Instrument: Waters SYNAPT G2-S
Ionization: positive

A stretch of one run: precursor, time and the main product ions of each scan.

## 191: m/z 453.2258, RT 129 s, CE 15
MZ | rel_int %
---: | ---:
445.7424 | 51
445.1936 | 51
443.7571 | 49
417.2404 | 59
401.1911 | 74
396.2026 | 44
317.1365 | 46
256.0919 | 34
242.0708 | 42
237.1341 | 35
235.1260 | 48
231.0965 | 46
224.1102 | 43
167.0833 | 44
167.0783 | 42
159.0774 | 34
152.1438 | 100
143.1166 | 42
139.0890 | 41
129.1022 | 57
110.0711 | 74
102.0485 | 39
86.0968 | 46
86.0602 | 50
84.0821 | 70
84.0472 | 45
83.0624 | 37
70.0675 | 38

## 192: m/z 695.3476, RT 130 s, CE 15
MZ | rel_int %
---: | ---:
695.3429 | 76
693.3617 | 68
692.9669 | 37
692.6369 | 43
692.3137 | 53
690.6641 | 86
688.7192 | 100
684.0237 | 64
683.9934 | 50
683.9659 | 77
679.3059 | 82
669.7751 | 71
666.6146 | 68
644.2256 | 38
635.9702 | 47
633.8444 | 45
620.0749 | 39
612.3612 | 50
608.5362 | 34
606.5204 | 34
583.0192 | 39
522.5916 | 39
517.5279 | 33
514.2480 | 44
439.2097 | 47
364.7586 | 40
159.0800 | 44
74.0238 | 34

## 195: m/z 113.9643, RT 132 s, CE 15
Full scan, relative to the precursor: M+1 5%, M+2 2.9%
MZ | rel_int %
---: | ---:
106.8482 | 83
97.0868 | 54
78.1017 | 58
73.9845 | 100

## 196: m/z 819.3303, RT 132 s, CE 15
MZ | rel_int %
---: | ---:
819.3314 | 100
817.2620 | 14
815.3394 | 8
813.6559 | 14
813.6437 | 9
813.3254 | 11
812.2587 | 18
811.3961 | 11
810.1484 | 11
807.6407 | 9
800.7709 | 9
777.4468 | 10
754.6786 | 9
745.6308 | 8
741.9976 | 10
740.2842 | 9
730.6643 | 9
695.8270 | 12
660.8231 | 15
500.2369 | 14
389.6842 | 15
343.1978 | 10
254.1159 | 12
198.0887 | 10
167.0832 | 10
152.0561 | 8
138.0585 | 8
64.9322 | 13

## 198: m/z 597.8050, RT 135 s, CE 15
MZ | rel_int %
---: | ---:
584.3317 | 42
582.6305 | 55
580.6312 | 49
572.7522 | 44
510.3001 | 43
502.3023 | 38
496.8186 | 91
458.3926 | 42
445.8866 | 41
373.2576 | 47
372.1911 | 46
370.6730 | 37
300.1554 | 53
241.0813 | 58
240.1340 | 50
231.1004 | 92
195.0766 | 46
167.0823 | 90
156.0858 | 36
136.0800 | 51
129.1022 | 72
122.0614 | 66
120.0813 | 58
102.0541 | 50
98.0244 | 49
86.0969 | 47
84.0811 | 100
84.0464 | 92

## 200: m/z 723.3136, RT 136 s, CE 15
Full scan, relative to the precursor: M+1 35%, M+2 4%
MZ | rel_int %
---: | ---:
684.8444 | 5
684.8320 | 6
684.3383 | 35
683.8372 | 74
683.3359 | 100
616.8160 | 5
566.2939 | 6
514.3101 | 5
484.7621 | 5

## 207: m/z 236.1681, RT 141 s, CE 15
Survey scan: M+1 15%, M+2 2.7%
MZ | rel_int %
---: | ---:
214.9943 | 31
209.0725 | 26
193.1689 | 38
182.9763 | 26
177.9205 | 33
176.0599 | 32
175.9020 | 44
164.0668 | 33
163.0873 | 30
162.9059 | 27
158.9028 | 26
154.0062 | 51
147.0146 | 34
143.0913 | 34
142.8488 | 100
118.9195 | 28
115.0952 | 69
115.0924 | 47
109.0782 | 49
108.0794 | 32
107.0510 | 40
104.0742 | 50
97.9679 | 32
91.0542 | 38
89.0421 | 60
87.0662 | 67
87.0609 | 64
84.9502 | 33

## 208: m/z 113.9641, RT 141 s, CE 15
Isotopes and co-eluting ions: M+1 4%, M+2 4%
MZ | rel_int %
---: | ---:
113.9641 | 78
109.1542 | 65
103.7023 | 73
89.0393 | 51
64.1413 | 100

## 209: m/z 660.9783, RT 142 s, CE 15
MZ | rel_int %
---: | ---:
652.4796 | 47
645.6733 | 71
636.6534 | 50
629.4884 | 98
616.5925 | 40
609.7567 | 38
609.5251 | 57
609.0037 | 45
588.8087 | 58
586.4424 | 53
579.7204 | 41
570.2487 | 45
563.2896 | 40
553.7696 | 50
538.2161 | 67
479.2679 | 44
369.1208 | 42
321.1125 | 39
315.1819 | 47
290.9536 | 42
219.0453 | 47
157.0760 | 40
138.0544 | 41
129.1020 | 100
127.0908 | 56
116.0344 | 43
115.0875 | 37
70.0657 | 54

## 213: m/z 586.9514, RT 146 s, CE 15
MZ | rel_int %
---: | ---:
531.1752 | 47
525.5634 | 63
523.8394 | 32
476.0613 | 66
461.6944 | 63
438.1613 | 46
413.2359 | 35
410.6912 | 36
401.1998 | 47
399.1531 | 69
393.3361 | 57
390.2543 | 41
372.1991 | 51
356.2323 | 37
294.1166 | 55
247.9591 | 32
197.0570 | 34
196.0953 | 40
185.0538 | 39
183.1490 | 32
165.9917 | 30
165.1030 | 40
130.0508 | 31
125.0598 | 33
99.0256 | 34
98.0244 | 32
84.0807 | 36
72.9048 | 100

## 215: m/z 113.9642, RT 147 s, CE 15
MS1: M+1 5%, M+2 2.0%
MZ | rel_int %
---: | ---:
75.1868 | 100
57.6485 | 67

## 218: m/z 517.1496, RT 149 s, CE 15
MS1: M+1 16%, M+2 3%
MZ | rel_int %
---: | ---:
502.8764 | 14
395.3954 | 13
375.0630 | 12
349.1112 | 15
347.0971 | 39
301.0591 | 23
261.0291 | 15
259.0470 | 13
243.0170 | 33
227.0217 | 13
223.0522 | 13
193.0443 | 20
185.0140 | 13
182.9972 | 23
173.0130 | 32
170.9984 | 18
170.9935 | 21
158.9973 | 34
152.9835 | 13
143.0728 | 13
140.9860 | 20
125.0600 | 100
124.9928 | 15
112.9920 | 34
110.9754 | 18
98.9756 | 48
75.0826 | 42
70.0671 | 16

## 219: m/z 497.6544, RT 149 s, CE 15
MZ | rel_int %
---: | ---:
493.2698 | 44
492.2439 | 69
489.2573 | 35
451.1895 | 30
428.5239 | 47
421.0362 | 30
415.2139 | 34
408.9475 | 31
399.2982 | 57
387.0746 | 34
380.6520 | 36
356.0050 | 100
338.1438 | 56
323.3825 | 49
295.2135 | 52
273.1184 | 32
252.0957 | 31
240.1545 | 34
236.1607 | 37
234.0965 | 29
232.0626 | 34
218.1554 | 32
212.8433 | 32
199.1056 | 32
140.9023 | 33
129.1021 | 61
120.0821 | 37
110.0710 | 86

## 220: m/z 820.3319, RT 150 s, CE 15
MZ | rel_int %
---: | ---:
817.9493 | 88
817.1368 | 39
815.6205 | 41
814.8055 | 42
814.4019 | 46
812.0474 | 52
807.3514 | 100
805.8058 | 48
794.6064 | 50
783.2296 | 60
782.3598 | 43
780.8621 | 54
780.3500 | 70
779.0212 | 67
752.1763 | 45
737.6176 | 38
733.7287 | 38
730.0293 | 59
728.1670 | 50
727.3540 | 40
722.8035 | 39
703.9853 | 39
686.8450 | 36
668.4899 | 38
662.0932 | 39
632.2717 | 46
573.2850 | 45
171.0780 | 39

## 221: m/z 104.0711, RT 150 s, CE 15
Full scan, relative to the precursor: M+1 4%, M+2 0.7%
MZ | rel_int %
---: | ---:
101.4397 | 61
62.7432 | 100
53.7272 | 80

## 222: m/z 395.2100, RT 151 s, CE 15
MZ | rel_int %
---: | ---:
381.1998 | 63
342.2922 | 47
326.1527 | 37
309.9346 | 38
309.0530 | 41
307.0987 | 100
288.7858 | 46
280.0799 | 57
243.0244 | 36
240.1459 | 47
234.0798 | 42
212.0443 | 43
206.1655 | 40
203.1172 | 36
187.0668 | 41
182.9821 | 36
175.0170 | 49
169.1063 | 37
166.0755 | 40
160.1151 | 57
141.9003 | 44
136.0847 | 40
129.1030 | 46
120.0798 | 63
112.0860 | 35
112.0780 | 64
110.0712 | 40
85.0414 | 57

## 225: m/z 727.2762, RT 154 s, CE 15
MZ | rel_int %
---: | ---:
725.1743 | 68
721.0603 | 77
719.8043 | 65
716.6060 | 73
711.7944 | 70
707.8853 | 46
700.3424 | 55
674.3251 | 58
669.5370 | 71
661.6907 | 43
635.2859 | 55
630.5986 | 53
625.2797 | 57
622.2982 | 77
605.2536 | 54
582.2908 | 96
578.3446 | 43
573.9638 | 56
520.7497 | 43
515.3094 | 48
500.2385 | 97
497.2397 | 70
354.1550 | 56
233.1194 | 53
220.8421 | 53
185.0936 | 43
91.0555 | 46
70.0643 | 100

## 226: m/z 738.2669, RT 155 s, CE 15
MZ | rel_int %
---: | ---:
738.2622 | 6
736.6608 | 4
731.3235 | 4
724.6534 | 5
722.2133 | 11
721.2352 | 7
721.2119 | 30
718.3928 | 5
709.9949 | 5
702.6981 | 6
695.7747 | 5
679.2358 | 7
678.2269 | 34
677.3768 | 4
677.2247 | 100
622.2003 | 5
621.2112 | 6
621.1995 | 12
617.9198 | 8
615.7079 | 5
605.0858 | 4
590.7594 | 5
561.1782 | 7
545.1767 | 7
511.2128 | 4
429.1417 | 7
343.1011 | 10
171.0761 | 5

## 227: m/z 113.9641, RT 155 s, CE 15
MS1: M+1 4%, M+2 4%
MZ | rel_int %
---: | ---:
113.9616 | 100

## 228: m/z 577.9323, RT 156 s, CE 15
MZ | rel_int %
---: | ---:
577.9370 | 43
574.3273 | 65
569.3399 | 45
568.5125 | 100
541.0919 | 92
532.2786 | 40
513.4604 | 53
513.0743 | 47
507.7482 | 40
486.1482 | 45
455.0941 | 53
450.2834 | 48
434.7164 | 39
431.0910 | 46
426.2043 | 49
401.1094 | 45
376.2190 | 47
354.9260 | 46
354.2198 | 46
295.1506 | 52
288.8998 | 42
285.1595 | 57
278.0558 | 51
220.1296 | 43
117.0574 | 45
110.0731 | 59
86.0967 | 39
84.0801 | 80

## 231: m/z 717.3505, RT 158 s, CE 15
MZ | rel_int %
---: | ---:
713.8350 | 62
712.0895 | 44
710.3430 | 66
705.6172 | 44
690.8544 | 58
677.5325 | 43
664.9753 | 42
650.1706 | 46
642.5475 | 96
628.2880 | 100
606.4990 | 42
557.9263 | 49
552.5765 | 48
545.9310 | 43
530.9910 | 57
511.6624 | 42
509.2290 | 51
506.2086 | 48
497.4940 | 44
483.6760 | 51
469.3169 | 45
383.1885 | 41
356.6751 | 58
269.9240 | 55
236.1008 | 60
216.1722 | 43
208.1204 | 42
186.0755 | 46

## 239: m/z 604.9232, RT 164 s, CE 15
MZ | rel_int %
---: | ---:
598.6464 | 43
596.7735 | 49
596.6868 | 40
590.0530 | 33
585.2956 | 33
579.7092 | 31
553.5329 | 32
540.2749 | 46
524.2527 | 46
485.1760 | 38
485.0907 | 33
458.2295 | 39
430.1452 | 40
426.7222 | 38
423.1634 | 43
418.1723 | 31
417.7276 | 38
376.7770 | 100
365.6649 | 30
307.0824 | 40
198.1211 | 34
172.0698 | 30
130.1071 | 41
128.0699 | 33
114.0548 | 30
86.0966 | 64
84.0785 | 35
84.0451 | 59

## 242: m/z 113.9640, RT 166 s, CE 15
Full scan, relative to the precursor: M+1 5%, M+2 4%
MZ | rel_int %
---: | ---:
109.9426 | 6
106.0091 | 9
105.8475 | 14
104.9209 | 14
104.1005 | 7
104.0173 | 5
99.9739 | 5
92.0121 | 8
91.9354 | 8
90.0410 | 7
84.8970 | 36
84.0611 | 7
77.8941 | 11
75.0284 | 6
69.9269 | 31
69.0822 | 8
68.8834 | 12
67.0821 | 10
67.0257 | 7
64.9402 | 24
64.0928 | 5
61.8961 | 8
60.8858 | 7
60.0568 | 5
57.0070 | 100
50.8986 | 14

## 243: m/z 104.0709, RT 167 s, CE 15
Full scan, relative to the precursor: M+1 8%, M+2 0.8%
MZ | rel_int %
---: | ---:
74.0984 | 100

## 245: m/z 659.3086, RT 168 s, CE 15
MZ | rel_int %
---: | ---:
659.3120 | 100
655.8099 | 6
655.0673 | 7
654.3438 | 9
654.2904 | 7
653.7562 | 10
653.2944 | 10
652.2665 | 7
651.3198 | 8
649.9503 | 17
648.5538 | 9
644.2973 | 6
634.3324 | 11
624.7317 | 10
603.0994 | 11
569.2413 | 6
566.5602 | 13
565.7883 | 6
558.2821 | 11
504.8716 | 7
503.2204 | 7
502.8713 | 9
502.5536 | 17
470.2174 | 7
458.2389 | 7
433.0479 | 10
347.1571 | 8
334.2087 | 12

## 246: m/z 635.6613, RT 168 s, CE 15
MZ | rel_int %
---: | ---:
635.6656 | 59
632.0402 | 69
623.0414 | 29
622.5778 | 28
614.9896 | 34
613.8113 | 59
607.9042 | 27
606.9808 | 24
603.6467 | 45
593.6901 | 25
582.6441 | 28
527.2335 | 29
501.0641 | 28
482.5488 | 25
443.1783 | 29
438.7423 | 22
435.6989 | 32
382.1027 | 30
364.7530 | 23
261.1096 | 49
240.1000 | 32
184.0341 | 25
164.1569 | 100
156.0151 | 25
155.1161 | 23
141.0735 | 38
126.0913 | 22
113.0726 | 39

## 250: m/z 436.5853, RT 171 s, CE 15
MZ | rel_int %
---: | ---:
425.2584 | 70
424.7473 | 33
411.2600 | 32
410.7631 | 42
408.0960 | 33
402.2534 | 58
399.7353 | 100
367.2452 | 34
365.1781 | 50
324.7003 | 55
299.1847 | 43
270.0374 | 40
266.0244 | 36
261.8029 | 39
254.1595 | 42
237.1406 | 62
237.1329 | 52
229.1969 | 32
227.1019 | 32
224.0563 | 34
197.1231 | 34
195.1124 | 97
183.1145 | 32
130.0520 | 62
117.1048 | 33
112.0869 | 34
86.0984 | 55
70.0644 | 44

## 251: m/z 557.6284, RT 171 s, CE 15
MZ | rel_int %
---: | ---:
557.6285 | 100
537.7822 | 40
537.6266 | 41
497.7751 | 43
497.6560 | 41
493.2366 | 43
482.5107 | 70
472.2315 | 66
463.5634 | 57
462.2254 | 41
460.6733 | 40
445.1968 | 57
439.7249 | 47
426.1445 | 52
392.0352 | 44
370.8108 | 47
273.1210 | 74
236.1740 | 39
209.1276 | 59
186.0905 | 51
181.1088 | 76
170.0955 | 63
167.0939 | 49
129.1014 | 48
127.0873 | 58
119.0958 | 85
114.0553 | 47
70.0651 | 96

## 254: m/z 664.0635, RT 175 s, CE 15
MZ | rel_int %
---: | ---:
664.0657 | 100
659.8121 | 3
656.8140 | 4
656.6334 | 5
650.6063 | 3
650.0516 | 4
647.5121 | 4
647.1096 | 3
643.3064 | 3
638.1734 | 3
626.9357 | 4
624.5523 | 5
569.7330 | 5
509.2159 | 6
502.8759 | 4
484.5582 | 5
470.3669 | 3
452.0814 | 5
400.9519 | 3
364.6885 | 4
277.3097 | 3
270.1036 | 3
219.8121 | 3
214.1207 | 4
193.1020 | 5
183.1501 | 3
136.0762 | 5
88.9654 | 3

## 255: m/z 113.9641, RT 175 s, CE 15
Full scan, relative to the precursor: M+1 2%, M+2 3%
MZ | rel_int %
---: | ---:
86.1246 | 53
85.1579 | 100
69.4665 | 56
64.6898 | 81

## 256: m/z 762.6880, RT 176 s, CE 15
MZ | rel_int %
---: | ---:
762.6870 | 55
759.3611 | 41
746.2054 | 85
741.3472 | 36
740.1824 | 38
734.6359 | 38
731.1430 | 77
725.3372 | 49
718.2875 | 42
710.3732 | 46
710.0983 | 60
709.6974 | 42
703.8636 | 48
702.2924 | 53
697.3208 | 41
695.3106 | 45
683.9896 | 60
673.4755 | 45
654.2784 | 36
643.8427 | 42
574.8703 | 100
541.6332 | 40
518.2261 | 36
470.7130 | 43
229.0976 | 40
210.1045 | 36
155.1222 | 38
136.0775 | 65

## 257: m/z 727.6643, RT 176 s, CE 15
MZ | rel_int %
---: | ---:
723.0352 | 31
722.6743 | 32
722.3373 | 57
716.2253 | 48
711.2031 | 40
710.0761 | 37
703.4812 | 100
697.2117 | 26
687.9250 | 53
687.8700 | 41
680.0613 | 26
668.8983 | 30
660.3504 | 34
658.6337 | 23
612.2823 | 24
610.0475 | 28
575.2859 | 28
573.3177 | 23
552.2125 | 29
492.2635 | 23
459.1537 | 30
418.1741 | 28
342.2117 | 25
337.3859 | 27
299.1386 | 29
240.1366 | 29
124.0535 | 28
120.0822 | 24

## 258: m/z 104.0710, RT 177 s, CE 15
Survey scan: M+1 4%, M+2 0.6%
MZ | rel_int %
---: | ---:
87.1830 | 100
50.0535 | 70

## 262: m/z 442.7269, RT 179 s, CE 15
MZ | rel_int %
---: | ---:
411.1513 | 72
402.9332 | 81
383.4069 | 57
376.8408 | 51
358.1727 | 64
353.6612 | 51
345.2405 | 67
339.9760 | 51
336.8120 | 88
336.7850 | 70
319.1009 | 100
292.1550 | 51
290.1491 | 54
263.0949 | 86
255.1084 | 48
245.1691 | 49
240.9169 | 49
234.9566 | 55
229.1308 | 52
208.1095 | 66
185.9581 | 57
183.1273 | 48
181.0538 | 73
176.0716 | 49
171.1121 | 54
151.0083 | 51
132.0999 | 61
120.0798 | 67

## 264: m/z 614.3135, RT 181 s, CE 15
MZ | rel_int %
---: | ---:
612.6069 | 71
608.2804 | 58
607.7836 | 52
600.3102 | 54
599.3166 | 100
596.3101 | 47
593.9298 | 52
587.5992 | 68
584.8069 | 63
581.3230 | 57
575.2465 | 46
570.5009 | 61
567.2849 | 97
550.6581 | 46
546.9385 | 58
545.8417 | 55
533.1663 | 51
521.2618 | 77
495.8698 | 67
437.7338 | 67
407.1859 | 51
396.2292 | 48
372.0545 | 53
366.6896 | 53
365.1719 | 47
256.1480 | 51
111.0270 | 66
101.0705 | 48

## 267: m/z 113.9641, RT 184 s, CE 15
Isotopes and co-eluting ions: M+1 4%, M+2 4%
MZ | rel_int %
---: | ---:
101.8653 | 94
89.0366 | 73
84.8137 | 100
79.1176 | 87
65.8237 | 64

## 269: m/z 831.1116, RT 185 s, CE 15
MZ | rel_int %
---: | ---:
809.8229 | 46
806.9008 | 59
806.6133 | 79
802.8556 | 100
792.2886 | 45
783.0637 | 46
777.6146 | 79
775.8633 | 41
773.3116 | 46
770.6523 | 52
738.3490 | 81
711.3691 | 65
691.7515 | 61
681.1651 | 43
673.3293 | 92
668.9990 | 72
593.6932 | 43
590.2830 | 91
580.2955 | 42
556.2687 | 47
549.0093 | 45
544.2094 | 49
514.7374 | 59
465.5479 | 52
384.2014 | 45
212.1436 | 65
184.0907 | 63
133.0874 | 51

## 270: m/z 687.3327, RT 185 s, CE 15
MZ | rel_int %
---: | ---:
687.3300 | 100
680.3367 | 7
667.5858 | 5
667.5565 | 7
666.3151 | 5
662.2367 | 5
657.3245 | 7
623.3074 | 12
569.8695 | 9
555.2948 | 6
550.5336 | 9
535.3328 | 8
512.2149 | 6
508.3187 | 10
488.1498 | 7
482.3000 | 5
461.7331 | 5
457.6715 | 7
440.2454 | 5
370.9709 | 5
298.1791 | 6
289.7501 | 8
240.1374 | 6
197.0674 | 5
185.0962 | 5
157.1323 | 8
86.0967 | 7
70.0643 | 16

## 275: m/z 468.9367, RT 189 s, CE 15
MZ | rel_int %
---: | ---:
465.2404 | 40
432.1852 | 43
415.2070 | 39
407.0979 | 87
387.2749 | 55
365.1944 | 53
351.7259 | 49
350.9220 | 43
345.2136 | 100
327.2415 | 44
303.1931 | 64
265.0878 | 44
255.1122 | 80
229.0419 | 46
228.1063 | 54
203.0709 | 53
199.1089 | 60
195.0755 | 44
188.1175 | 42
187.0424 | 46
151.1242 | 38
146.0567 | 38
140.0812 | 38
130.0699 | 38
129.1046 | 48
120.0798 | 46
112.0874 | 43
70.0657 | 85

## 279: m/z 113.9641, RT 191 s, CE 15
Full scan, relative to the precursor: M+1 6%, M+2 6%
MZ | rel_int %
---: | ---:
92.0081 | 100
89.3438 | 45
76.2137 | 69

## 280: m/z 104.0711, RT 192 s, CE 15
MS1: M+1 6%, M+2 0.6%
MZ | rel_int %
---: | ---:
70.2909 | 86
64.5549 | 100

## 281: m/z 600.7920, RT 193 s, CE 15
MZ | rel_int %
---: | ---:
597.2326 | 94
592.8046 | 53
567.6463 | 72
544.5505 | 44
538.7395 | 47
487.2083 | 47
454.1945 | 70
448.2660 | 66
441.6791 | 43
421.6989 | 61
412.2155 | 69
380.1453 | 51
377.9187 | 47
367.2220 | 46
359.6663 | 43
341.3048 | 61
296.9702 | 50
265.0761 | 47
226.1546 | 93
221.1325 | 82
187.1473 | 44
187.1418 | 56
171.0795 | 43
164.1080 | 68
136.0787 | 86
120.0810 | 100
117.0330 | 43
74.0602 | 43

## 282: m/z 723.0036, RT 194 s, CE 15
MZ | rel_int %
---: | ---:
718.3499 | 100
718.3284 | 95
716.1984 | 53
715.2866 | 38
714.7736 | 40
709.7903 | 63
702.8348 | 69
699.9679 | 65
694.8471 | 39
684.9026 | 69
684.3628 | 42
669.2996 | 82
665.3483 | 40
655.2914 | 41
631.3552 | 37
586.2683 | 53
538.7333 | 52
529.1998 | 37
500.1891 | 39
478.7130 | 38
455.1274 | 47
251.1031 | 41
235.1224 | 41
224.1371 | 50
152.0565 | 46
150.0885 | 39
136.0639 | 40
115.0861 | 45

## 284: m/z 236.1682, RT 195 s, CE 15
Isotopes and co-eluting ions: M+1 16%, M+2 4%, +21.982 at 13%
MZ | rel_int %
---: | ---:
236.1666 | 35
226.7737 | 44
226.0578 | 22
210.9660 | 18
210.9111 | 20
202.0824 | 18
175.0956 | 27
172.1181 | 18
169.8513 | 18
154.1442 | 21
141.0762 | 22
132.0450 | 19
130.0394 | 48
125.8547 | 27
117.0720 | 22
115.0941 | 31
111.0150 | 21
106.9749 | 27
92.1096 | 24
91.0680 | 20
89.1263 | 19
87.0628 | 100
69.9407 | 18
64.8872 | 26
63.0744 | 35
59.0312 | 53
56.9278 | 19
56.9129 | 18

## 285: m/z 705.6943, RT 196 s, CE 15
MZ | rel_int %
---: | ---:
705.6946 | 100
702.5013 | 3
700.8863 | 3
700.6870 | 6
700.3518 | 2
700.0178 | 9
698.1071 | 3
697.8288 | 2
690.3521 | 3
687.8460 | 5
686.6881 | 3
663.0203 | 2
663.0085 | 3
662.6742 | 5
662.3034 | 11
657.0034 | 5
656.3500 | 2
632.3452 | 4
628.7999 | 2
531.1158 | 4
513.2755 | 2
496.2567 | 3
468.0567 | 3
463.8613 | 2
383.1702 | 3
286.1540 | 2
226.1192 | 2
141.1040 | 2

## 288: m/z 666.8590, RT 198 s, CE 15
MZ | rel_int %
---: | ---:
662.8514 | 47
662.5987 | 43
648.3560 | 41
646.9814 | 95
639.7538 | 43
634.8374 | 63
632.6729 | 40
627.4907 | 100
624.2200 | 93
623.6060 | 64
620.6030 | 70
603.1754 | 46
565.5943 | 66
559.6586 | 70
552.1661 | 41
521.1940 | 55
473.2011 | 51
465.5401 | 39
447.4077 | 41
429.5227 | 67
396.1406 | 51
385.9189 | 43
328.0382 | 39
292.1678 | 45
209.0574 | 61
198.1242 | 45
167.0922 | 54
124.0940 | 46

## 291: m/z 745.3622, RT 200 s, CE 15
MZ | rel_int %
---: | ---:
745.3627 | 100
742.9393 | 5
724.1686 | 6
720.3373 | 6
687.8593 | 12
681.3414 | 5
680.8456 | 9
679.8224 | 4
671.8295 | 5
664.9267 | 4
598.0825 | 6
576.1772 | 4
573.5645 | 7
573.1926 | 5
567.2827 | 4
557.2156 | 7
537.3040 | 6
533.7432 | 5
496.2477 | 4
475.2428 | 5
438.2318 | 6
291.9380 | 5
220.0617 | 4
201.1235 | 7
195.1148 | 5
144.0799 | 4
84.0809 | 4
84.0443 | 8

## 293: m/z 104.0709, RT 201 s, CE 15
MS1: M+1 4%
MZ | rel_int %
---: | ---:
55.2290 | 100

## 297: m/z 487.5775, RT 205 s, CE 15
MZ | rel_int %
---: | ---:
484.3623 | 63
473.8958 | 59
464.8984 | 86
452.7021 | 67
448.2449 | 51
442.1986 | 59
427.2230 | 88
423.2122 | 69
418.3222 | 100
411.9947 | 49
407.1063 | 80
406.1769 | 56
404.0583 | 51
403.1750 | 56
395.2305 | 73
362.1501 | 64
315.0506 | 84
309.1215 | 49
246.1316 | 83
244.0826 | 59
234.1197 | 46
199.0841 | 70
197.0515 | 51
191.0858 | 96
181.1088 | 69
179.1141 | 55
129.1033 | 54
86.0993 | 90

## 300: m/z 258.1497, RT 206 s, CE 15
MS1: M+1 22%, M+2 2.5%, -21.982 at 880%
MZ | rel_int %
---: | ---:
258.1529 | 21
254.0819 | 28
241.0538 | 24
240.8796 | 25
220.8824 | 20
216.0590 | 40
215.1115 | 31
202.1467 | 38
202.1251 | 29
200.0334 | 23
198.9308 | 100
195.9825 | 43
194.9276 | 20
189.0128 | 48
179.9583 | 19
178.1072 | 31
178.0053 | 24
176.8581 | 33
173.9674 | 23
161.1031 | 35
152.9984 | 25
148.9925 | 20
148.1189 | 38
147.1198 | 62
142.0682 | 55
136.9711 | 42
132.9764 | 82
126.9876 | 20

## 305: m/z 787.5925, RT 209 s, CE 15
MZ | rel_int %
---: | ---:
787.5967 | 100
785.8074 | 14
785.2337 | 15
785.0021 | 15
784.7941 | 21
784.3879 | 19
784.1874 | 21
783.9948 | 22
783.9800 | 11
783.7883 | 11
782.3886 | 15
782.3590 | 10
780.5947 | 30
780.3859 | 13
774.9963 | 15
771.7130 | 10
769.3773 | 9
765.8535 | 10
762.3768 | 14
737.0400 | 10
735.5219 | 10
718.5974 | 10
705.6885 | 10
702.7381 | 24
691.9592 | 13
643.7729 | 10
580.2598 | 11
487.8312 | 11
